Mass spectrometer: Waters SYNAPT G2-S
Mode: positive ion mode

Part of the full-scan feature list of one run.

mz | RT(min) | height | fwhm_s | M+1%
177.128 | 17.83 | 4.1e2 | 3 | -
489.283 | 17.84 | 4.4e2 | 2 | -
123.082 | 17.86 | 4.4e2 | 1 | -
507.318 | 17.86 | 3.8e2 | 5 | -
182.963 | 17.88 | 4.0e2 | 1 | -
163.075 | 17.88 | 3.5e2 | 3 | -
235.169 | 17.92 | 6.8e2 | 8 | -
237.171 | 17.93 | 6.6e2 | 3 | -
171.149 | 17.93 | 5.1e2 | 8 | -
161.095 | 17.93 | 4.5e2 | 6 | -
181.171 | 17.93 | 3.8e2 | 5 | -
226.143 | 17.96 | 3.9e2 | 1 | -
163.077 | 17.97 | 4.9e2 | 2 | -
237.169 | 17.97 | 4.0e2 | 4 | -
123.081 | 17.98 | 5.3e2 | 3 | -
149.023 | 17.99 | 1.1e3 | 1 | -
279.092 | 17.99 | 4.4e2 | 4 | -
177.127 | 17.99 | 3.9e2 | 2 | -
181.169 | 18.01 | 4.4e2 | 2 | -
101.009 | 18.02 | 5.2e2 | 2 | 15
237.172 | 18.03 | 4.1e2 | 2 | -
237.169 | 18.06 | 4.1e2 | 1 | -
161.096 | 18.07 | 3.9e2 | 1 | -
173.079 | 18.09 | 3.6e2 | 2 | -
110.009 | 18.09 | 3.5e2 | 3 | -
217.105 | 18.10 | 4.2e2 | 2 | -
123.081 | 18.11 | 4.8e2 | 1 | -
149.024 | 18.11 | 7.3e2 | 6 | -
506.310 | 18.15 | 5.9e2 | 2 | -
489.286 | 18.15 | 4.3e2 | 9 | -
506.315 | 18.15 | 6.4e2 | 4 | -
235.169 | 18.16 | 5.1e2 | 8 | -
489.291 | 18.16 | 3.7e2 | 5 | -
161.096 | 18.17 | 4.4e2 | 4 | -
194.120 | 18.17 | 4.4e2 | 1 | -
163.076 | 18.18 | 4.3e2 | 1 | -
237.169 | 18.19 | 5.3e2 | 10 | 24
171.149 | 18.20 | 5.9e2 | 3 | -
235.167 | 18.21 | 3.5e2 | 2 | -
279.093 | 18.23 | 4.2e2 | 7 | -
459.282 | 18.26 | 4.7e2 | 2 | -
217.104 | 18.26 | 3.9e2 | 1 | -
477.303 | 18.26 | 4.3e2 | 2 | -
279.092 | 18.27 | 3.6e2 | 2 | -
459.279 | 18.28 | 5.7e2 | 2 | -
198.940 | 18.28 | 4.7e2 | 3 | -
477.309 | 18.29 | 4.9e2 | 4 | -
194.117 | 18.29 | 5.1e2 | 2 | -
237.172 | 18.29 | 4.1e2 | 2 | -
104.071 | 18.31 | 1.1e3 | 5 | 12
550.344 | 18.32 | 5.0e2 | 2 | -
169.134 | 18.33 | 8.0e2 | 3 | -
149.023 | 18.34 | 7.4e2 | 7 | -
123.081 | 18.34 | 3.8e2 | 2 | -
237.169 | 18.38 | 6.4e2 | 5 | -
400.216 | 18.38 | 4.2e2 | 6 | -
149.025 | 18.38 | 4.9e2 | 1 | -
177.128 | 18.39 | 4.1e2 | 2 | -
133.087 | 18.39 | 4.0e2 | 1 | -
161.096 | 18.40 | 3.6e2 | 9 | -
198.940 | 18.40 | 5.8e2 | 1 | -
279.093 | 18.45 | 4.8e2 | 1 | -
217.106 | 18.47 | 4.1e2 | 3 | -
101.009 | 18.47 | 3.9e2 | 4 | -
237.169 | 18.47 | 5.3e2 | 3 | -
551.342 | 18.48 | 9.4e2 | 4 | -
198.941 | 18.49 | 3.5e2 | 5 | -
459.278 | 18.50 | 4.8e2 | 4 | -
476.303 | 18.51 | 1.1e3 | 6 | -
237.171 | 18.53 | 5.3e2 | 2 | -
555.297 | 18.54 | 4.2e2 | 1 | -
235.169 | 18.54 | 6.5e2 | 5 | -
476.307 | 18.54 | 6.2e2 | 3 | -
533.313 | 18.54 | 9.2e2 | 2 | -
123.081 | 18.54 | 3.8e2 | 4 | -
237.168 | 18.56 | 4.9e2 | 4 | -
171.147 | 18.56 | 4.2e2 | 1 | -
279.094 | 18.56 | 5.2e2 | 1 | -
551.349 | 18.62 | 7.2e2 | 2 | -
533.310 | 18.66 | 6.2e2 | 1 | -
279.093 | 18.66 | 4.3e2 | 4 | -
237.170 | 18.67 | 6.5e2 | 5 | -
198.942 | 18.67 | 4.3e2 | 2 | -
533.316 | 18.68 | 6.1e2 | 5 | -
101.009 | 18.69 | 5.6e2 | 9 | -
133.086 | 18.69 | 3.5e2 | 3 | -
300.195 | 18.70 | 4.9e2 | 2 | -
123.056 | 18.70 | 3.8e2 | 2 | -
551.338 | 18.71 | 4.5e2 | 1 | -
279.094 | 18.72 | 3.6e2 | 4 | -
235.169 | 18.75 | 5.0e2 | 6 | -
68.983 | 18.75 | 4.0e2 | 1 | -
161.096 | 18.78 | 3.6e2 | 5 | -
217.104 | 18.79 | 4.5e2 | 6 | -
194.118 | 18.79 | 4.7e2 | 4 | -
149.023 | 18.85 | 7.6e2 | 7 | -
237.173 | 18.86 | 5.3e2 | 1 | -
209.117 | 18.86 | 3.6e2 | 5 | -
171.121 | 18.89 | 3.5e2 | 1 | -
198.942 | 18.89 | 4.0e2 | 2 | -
123.081 | 18.93 | 3.8e2 | 4 | -
121.040 | 18.94 | 3.9e2 | 1 | -
68.983 | 18.95 | 3.9e2 | 2 | -
550.341 | 18.96 | 8.2e2 | 11 | -
533.315 | 18.97 | 4.4e2 | 5 | -
194.118 | 18.98 | 4.9e2 | 5 | -
217.107 | 18.99 | 4.1e2 | 2 | -
185.115 | 19.01 | 5.1e2 | 4 | -
198.940 | 19.02 | 4.0e2 | 4 | -
161.096 | 19.06 | 4.7e2 | 3 | -
114.092 | 19.06 | 3.5e2 | 1 | -
279.093 | 19.06 | 5.8e2 | 4 | -
237.172 | 19.06 | 5.7e2 | 2 | -
171.149 | 19.07 | 5.6e2 | 2 | -
235.170 | 19.07 | 5.0e2 | 5 | -
198.940 | 19.07 | 4.5e2 | 1 | -
171.119 | 19.11 | 3.7e2 | 3 | -
279.093 | 19.14 | 5.9e2 | 1 | -
173.079 | 19.14 | 4.6e2 | 1 | -
214.916 | 19.14 | 3.6e2 | 1 | -
149.025 | 19.15 | 7.1e2 | 2 | -
195.101 | 19.15 | 3.5e2 | 1 | -
149.023 | 19.18 | 6.5e2 | 5 | -
194.117 | 19.18 | 4.9e2 | 2 | -
217.102 | 19.18 | 4.6e2 | 1 | -
161.097 | 19.19 | 6.0e2 | 1 | -
323.194 | 19.20 | 4.7e2 | 1 | -
171.148 | 19.21 | 4.0e2 | 2 | -
169.134 | 19.22 | 5.0e2 | 4 | -
68.983 | 19.24 | 3.8e2 | 1 | -
169.136 | 19.25 | 4.6e2 | 2 | -
185.114 | 19.25 | 4.4e2 | 7 | -
163.040 | 19.27 | 8.4e2 | 5 | -
217.105 | 19.27 | 4.0e2 | 5 | -
163.076 | 19.28 | 3.5e2 | 7 | -
279.093 | 19.30 | 3.7e2 | 5 | -
198.940 | 19.31 | 3.7e2 | 1 | -
110.009 | 19.33 | 4.5e2 | 1 | -
217.104 | 19.33 | 4.3e2 | 4 | -
171.119 | 19.34 | 5.0e2 | 1 | -
521.328 | 19.35 | 3.8e2 | 2 | -
237.169 | 19.35 | 6.8e2 | 1 | -
161.096 | 19.35 | 3.9e2 | 2 | -
503.302 | 19.37 | 4.2e2 | 4 | -
521.334 | 19.38 | 6.6e2 | 2 | -
177.129 | 19.38 | 4.3e2 | 1 | -
229.140 | 19.38 | 3.6e2 | 2 | -
119.086 | 19.38 | 3.5e2 | 2 | -
235.169 | 19.39 | 5.5e2 | 2 | -
101.009 | 19.40 | 6.1e2 | 3 | -
577.340 | 19.40 | 4.0e2 | 5 | -
235.169 | 19.41 | 5.0e2 | 1 | -
123.080 | 19.41 | 4.5e2 | 1 | -
503.308 | 19.44 | 3.5e2 | 5 | -
214.917 | 19.45 | 3.6e2 | 3 | -
595.362 | 19.52 | 4.2e2 | 4 | -
279.093 | 19.53 | 4.6e2 | 10 | -
237.170 | 19.56 | 7.5e2 | 8 | -
149.021 | 19.56 | 4.1e2 | 1 | -
171.120 | 19.59 | 4.5e2 | 4 | -
235.169 | 19.60 | 4.5e2 | 6 | -
237.166 | 19.61 | 4.8e2 | 1 | -
123.081 | 19.61 | 3.5e2 | 2 | -
237.170 | 19.62 | 5.8e2 | 3 | -
179.107 | 19.63 | 3.6e2 | 1 | -
149.024 | 19.63 | 7.2e2 | 8 | -
279.092 | 19.64 | 4.4e2 | 2 | -
194.117 | 19.64 | 4.3e2 | 2 | -
235.167 | 19.66 | 3.8e2 | 1 | -
444.246 | 19.66 | 3.6e2 | 1 | -
237.168 | 19.68 | 5.7e2 | 1 | -
171.119 | 19.69 | 5.0e2 | 3 | -
214.917 | 19.73 | 4.8e2 | 1 | -
235.168 | 19.73 | 4.6e2 | 2 | -
229.141 | 19.74 | 3.7e2 | 5 | -
594.368 | 19.76 | 3.5e2 | 4 | -
444.241 | 19.78 | 6.5e2 | 3 | -
237.169 | 19.79 | 7.0e2 | 3 | -
198.939 | 19.79 | 3.9e2 | 5 | -
163.039 | 19.80 | 1.1e3 | 11 | -
101.009 | 19.81 | 4.7e2 | 2 | -
149.025 | 19.81 | 5.3e2 | 2 | -
229.143 | 19.82 | 4.3e2 | 3 | -
194.119 | 19.82 | 4.3e2 | 2 | -
185.115 | 19.86 | 4.8e2 | 4 | -
158.096 | 19.86 | 3.5e2 | 3 | -
171.149 | 19.87 | 5.8e2 | 13 | -
295.151 | 19.91 | 4.1e2 | 3 | -
161.097 | 19.91 | 4.0e2 | 6 | -
235.169 | 19.91 | 5.8e2 | 9 | -
123.081 | 19.91 | 3.5e2 | 3 | -
444.244 | 19.92 | 4.0e2 | 5 | -
171.119 | 19.92 | 3.5e2 | 8 | -
594.371 | 19.92 | 4.1e2 | 3 | -
158.097 | 19.92 | 3.6e2 | 3 | -
161.096 | 19.96 | 4.1e2 | 7 | -
194.117 | 19.98 | 4.5e2 | 6 | 23
217.104 | 19.98 | 4.3e2 | 4 | -
173.080 | 19.98 | 3.7e2 | 8 | -
237.174 | 20.00 | 4.3e2 | 2 | -
183.194 | 20.02 | 3.8e2 | 3 | -
279.092 | 20.07 | 4.5e2 | 2 | -
161.095 | 20.09 | 5.4e2 | 1 | -
123.081 | 20.09 | 3.5e2 | 5 | -
185.114 | 20.10 | 5.0e2 | 3 | -
171.120 | 20.12 | 4.1e2 | 4 | -
185.116 | 20.13 | 5.0e2 | 3 | -
173.077 | 20.14 | 3.7e2 | 3 | -
237.169 | 20.14 | 8.3e2 | 16 | -
110.009 | 20.14 | 4.4e2 | 6 | -
177.127 | 20.15 | 4.8e2 | 3 | -
235.169 | 20.20 | 6.5e2 | 3 | -
171.118 | 20.22 | 4.1e2 | 3 | -
101.009 | 20.24 | 5.3e2 | 2 | -
68.983 | 20.25 | 4.4e2 | 1 | -
273.165 | 20.26 | 3.6e2 | 2 | -
273.167 | 20.26 | 5.0e2 | 5 | -
638.386 | 20.27 | 5.5e2 | 2 | -
217.104 | 20.27 | 4.7e2 | 4 | -
237.167 | 20.27 | 4.9e2 | 2 | -
149.023 | 20.28 | 7.0e2 | 6 | -
194.118 | 20.29 | 4.2e2 | 1 | -
639.393 | 20.32 | 5.1e2 | 4 | -
161.098 | 20.32 | 4.5e2 | 3 | -
639.399 | 20.33 | 4.6e2 | 5 | -
322.211 | 20.34 | 4.0e2 | 6 | -
177.127 | 20.34 | 3.7e2 | 6 | -
110.009 | 20.34 | 5.4e2 | 2 | -
217.105 | 20.35 | 3.8e2 | 2 | -
311.186 | 20.36 | 4.2e2 | 1 | -
161.095 | 20.36 | 5.5e2 | 3 | -
198.940 | 20.37 | 3.6e2 | 3 | -
279.093 | 20.37 | 5.3e2 | 3 | -
235.169 | 20.40 | 4.2e2 | 5 | -
639.389 | 20.40 | 4.0e2 | 2 | -
528.265 | 20.41 | 4.1e2 | 5 | -
219.137 | 20.43 | 3.7e2 | 3 | -
149.025 | 20.44 | 4.4e2 | 2 | -
311.185 | 20.44 | 3.6e2 | 3 | -
171.150 | 20.45 | 8.1e2 | 1 | -
185.115 | 20.46 | 3.8e2 | 3 | -
235.168 | 20.47 | 4.4e2 | 9 | -
237.169 | 20.48 | 8.2e2 | 11 | -
171.120 | 20.48 | 5.5e2 | 4 | -
161.097 | 20.49 | 5.8e2 | 4 | -
84.960 | 20.50 | 1.2e3 | 23 | -
279.093 | 20.51 | 4.3e2 | 3 | -
194.120 | 20.51 | 4.4e2 | 2 | -
101.009 | 20.55 | 4.8e2 | 2 | -
171.121 | 20.56 | 5.6e2 | 2 | -
322.214 | 20.57 | 5.8e2 | 1 | -
123.081 | 20.58 | 5.2e2 | 2 | -
295.149 | 20.58 | 4.5e2 | 2 | -
217.106 | 20.58 | 3.5e2 | 7 | -
149.023 | 20.59 | 6.7e2 | 6 | -
169.133 | 20.59 | 5.2e2 | 9 | -
177.126 | 20.59 | 4.6e2 | 1 | -
235.169 | 20.63 | 6.3e2 | 3 | -
194.117 | 20.63 | 4.3e2 | 5 | -
185.115 | 20.64 | 6.3e2 | 5 | -
273.165 | 20.64 | 8.3e2 | 6 | -
182.192 | 20.65 | 5.1e2 | 3 | -
198.940 | 20.66 | 4.1e2 | 3 | -
217.104 | 20.66 | 3.5e2 | 9 | -
279.091 | 20.67 | 3.5e2 | 4 | -
68.983 | 20.69 | 3.8e2 | 2 | -
185.115 | 20.70 | 5.6e2 | 3 | -
171.149 | 20.72 | 5.0e2 | 4 | -
133.086 | 20.73 | 3.9e2 | 3 | -
178.086 | 20.73 | 4.0e2 | 3 | -
322.211 | 20.74 | 3.8e2 | 2 | -
235.168 | 20.74 | 6.7e2 | 4 | -
171.150 | 20.76 | 7.1e2 | 2 | -
171.121 | 20.76 | 6.7e2 | 3 | -
149.024 | 20.76 | 8.4e2 | 3 | -
237.170 | 20.77 | 1.1e3 | 1 | -
194.118 | 20.78 | 5.0e2 | 3 | -
648.376 | 20.78 | 4.7e2 | 2 | -
170.097 | 20.80 | 3.6e2 | 2 | -
161.096 | 20.81 | 6.4e2 | 4 | -
161.097 | 20.83 | 6.2e2 | 3 | -
133.065 | 20.83 | 3.7e2 | 5 | -
235.169 | 20.86 | 4.3e2 | 4 | -
232.989 | 20.86 | 3.6e2 | 4 | -
68.983 | 20.87 | 4.2e2 | 4 | -
178.086 | 20.87 | 4.3e2 | 2 | -
185.115 | 20.87 | 6.6e2 | 1 | -
177.127 | 20.88 | 4.6e2 | 1 | -
488.273 | 20.88 | 3.6e2 | 2 | -
161.099 | 20.89 | 5.6e2 | 1 | -
235.168 | 20.90 | 5.4e2 | 3 | -
178.086 | 20.91 | 3.8e2 | 1 | -
323.146 | 20.91 | 3.7e2 | 1 | -
488.274 | 20.92 | 4.6e2 | 1 | -
279.094 | 20.93 | 5.9e2 | 1 | -
84.960 | 20.94 | 9.4e2 | 19 | -
185.115 | 20.96 | 7.2e2 | 3 | -
209.191 | 20.97 | 3.8e2 | 2 | -
488.267 | 21.00 | 4.2e2 | 2 | -
161.097 | 21.01 | 7.8e2 | 3 | -
217.105 | 21.01 | 3.6e2 | 5 | -
171.119 | 21.02 | 4.6e2 | 4 | -
149.024 | 21.03 | 6.8e2 | 2 | -
101.009 | 21.04 | 4.8e2 | 2 | -
185.115 | 21.05 | 5.8e2 | 7 | -
178.086 | 21.11 | 3.5e2 | 4 | -
279.093 | 21.12 | 4.1e2 | 4 | -
682.419 | 21.12 | 5.9e2 | 9 | -
171.121 | 21.13 | 5.4e2 | 2 | -
322.210 | 21.13 | 4.2e2 | 3 | -
149.024 | 21.14 | 7.8e2 | 6 | -
161.096 | 21.14 | 7.5e2 | 9 | -
217.104 | 21.15 | 4.7e2 | 3 | -
333.197 | 21.15 | 5.4e2 | 2 | 38
235.168 | 21.17 | 4.0e2 | 2 | -
214.918 | 21.17 | 3.7e2 | 4 | -
198.942 | 21.20 | 3.7e2 | 2 | -
68.983 | 21.20 | 3.7e2 | 3 | -
279.093 | 21.21 | 3.6e2 | 3 | -
171.117 | 21.21 | 4.0e2 | 2 | -
273.170 | 21.22 | 5.6e2 | 1 | -
161.098 | 21.23 | 5.6e2 | 3 | -
101.009 | 21.23 | 4.7e2 | 3 | -
198.940 | 21.24 | 4.2e2 | 8 | -
173.078 | 21.24 | 3.8e2 | 2 | -
609.390 | 21.25 | 3.8e2 | 2 | -
110.009 | 21.26 | 5.5e2 | 3 | -
608.378 | 21.26 | 1.1e3 | 1 | -
279.093 | 21.26 | 5.5e2 | 2 | -
238.164 | 21.28 | 3.8e2 | 2 | -
171.120 | 21.31 | 4.8e2 | 3 | -
123.081 | 21.32 | 3.6e2 | 4 | -
214.917 | 21.33 | 4.3e2 | 4 | -
235.166 | 21.33 | 3.6e2 | 3 | -
84.960 | 21.33 | 1.1e3 | 9 | -
173.080 | 21.34 | 3.6e2 | 4 | -
233.078 | 21.35 | 4.1e2 | 3 | -
110.009 | 21.37 | 5.5e2 | 1 | -
159.100 | 21.37 | 3.8e2 | 1 | -
238.160 | 21.37 | 3.6e2 | 2 | -
169.134 | 21.39 | 4.2e2 | 2 | -
177.127 | 21.39 | 4.2e2 | 2 | -
572.282 | 21.39 | 4.1e2 | 1 | -
185.115 | 21.40 | 4.6e2 | 4 | -
233.079 | 21.41 | 5.0e2 | 3 | -
198.942 | 21.42 | 3.6e2 | 2 | -
279.159 | 21.43 | 4.0e2 | 1 | -
198.940 | 21.45 | 5.2e2 | 1 | -
195.157 | 21.45 | 5.0e2 | 1 | -
572.288 | 21.46 | 4.7e2 | 3 | -
273.166 | 21.46 | 4.1e2 | 7 | -
149.060 | 21.46 | 4.7e2 | 3 | -
209.153 | 21.47 | 3.6e2 | 1 | -
121.040 | 21.49 | 3.7e2 | 6 | -
232.989 | 21.51 | 3.7e2 | 4 | -
194.118 | 21.56 | 5.1e2 | 1 | -
279.093 | 21.57 | 5.5e2 | 1 | -
159.100 | 21.58 | 3.8e2 | 2 | -
233.163 | 21.59 | 3.6e2 | 2 | -
101.009 | 21.60 | 3.6e2 | 2 | -
217.104 | 21.62 | 4.9e2 | 3 | -
233.160 | 21.63 | 3.9e2 | 1 | -
199.181 | 21.65 | 4.6e2 | 1 | -
185.115 | 21.67 | 4.7e2 | 1 | -
171.149 | 21.68 | 6.8e2 | 4 | -
223.131 | 21.68 | 4.7e2 | 7 | -
233.165 | 21.68 | 4.2e2 | 1 | -
138.092 | 21.70 | 5.7e2 | 3 | -
198.940 | 21.71 | 4.3e2 | 2 | -
173.080 | 21.72 | 3.5e2 | 1 | -
105.075 | 21.73 | 3.8e2 | 2 | -
233.162 | 21.73 | 4.6e2 | 9 | -
238.169 | 21.73 | 3.9e2 | 6 | -
237.170 | 21.74 | 1.1e3 | 9 | -
235.170 | 21.74 | 5.9e2 | 4 | -
119.087 | 21.74 | 3.8e2 | 3 | -
110.009 | 21.78 | 4.3e2 | 3 | -
161.096 | 21.78 | 8.1e2 | 6 | -
279.091 | 21.78 | 4.7e2 | 6 | -
309.167 | 21.78 | 3.5e2 | 3 | -
133.065 | 21.78 | 3.6e2 | 1 | -
269.136 | 21.79 | 4.6e2 | 4 | -
185.115 | 21.79 | 5.2e2 | 2 | -
177.127 | 21.80 | 4.1e2 | 5 | -
161.097 | 21.80 | 6.0e2 | 2 | -
97.969 | 21.80 | 3.5e2 | 4 | -
171.119 | 21.81 | 7.0e2 | 5 | -
138.092 | 21.83 | 6.6e2 | 2 | -
166.159 | 21.84 | 5.7e2 | 9 | -
133.086 | 21.84 | 3.7e2 | 1 | -
355.214 | 21.86 | 4.3e2 | 4 | -
123.081 | 21.87 | 6.0e2 | 7 | -
171.117 | 21.88 | 4.8e2 | 2 | -
355.715 | 21.88 | 3.5e2 | 2 | -
235.168 | 21.90 | 5.2e2 | 6 | -
232.990 | 21.91 | 5.3e2 | 1 | -
169.134 | 21.92 | 3.7e2 | 4 | -
217.105 | 21.92 | 3.6e2 | 1 | -
105.034 | 21.94 | 4.1e2 | 3 | -
309.168 | 21.95 | 3.5e2 | 1 | -
